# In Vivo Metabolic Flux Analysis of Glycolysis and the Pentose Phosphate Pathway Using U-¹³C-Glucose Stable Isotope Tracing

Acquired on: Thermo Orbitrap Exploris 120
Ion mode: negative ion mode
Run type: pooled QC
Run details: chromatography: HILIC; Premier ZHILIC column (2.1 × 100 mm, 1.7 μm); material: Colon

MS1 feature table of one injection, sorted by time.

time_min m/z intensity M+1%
3.65 221.0307 3.2e5 -
3.66 141.0169 2.0e6 -
3.67 141.0169 1.6e6 -
3.67 71.8755 6.5e5 -
3.67 156.9861 4.8e5 -
3.69 431.9275 8.9e5 11
3.69 333.9507 5.7e5 -
3.69 408.9113 4.9e5 -
3.69 651.8755 4.1e5 56
3.69 528.9067 3.7e5 -
3.69 632.8601 3.1e5 -
3.69 426.8774 2.9e5 -
3.69 990.7941 2.7e5 -
3.70 454.9175 1.6e6 14
3.70 552.8944 1.5e6 14
3.70 944.8032 7.9e5 31
3.70 338.9290 5.1e5 -
3.70 132.9464 4.3e5 -
3.70 688.8089 4.1e5 -
3.70 202.0788 2.5e6 16
3.70 748.8489 2.0e6 17
3.70 1038.7833 1.8e6 32
3.70 71.8755 1.5e6 -
3.70 203.0866 1.3e6 -
3.70 82.7619 8.9e5 -
3.70 201.0710 6.7e5 20
3.70 142.9752 6.4e5 -
3.70 72.0975 5.7e5 -
3.70 93.6484 4.3e5 -
3.70 436.9061 4.0e5 -
3.70 82.9839 3.8e5 -
3.70 1042.7801 3.7e5 -
3.70 531.9027 2.6e5 -
3.71 650.8715 2.3e6 -
3.71 846.8261 1.4e6 24
3.71 356.9411 1.3e6 12
3.71 139.9755 3.3e5 -
3.71 534.8833 2.9e5 -
3.71 991.7938 2.6e5 -
3.72 848.8250 3.7e5 -
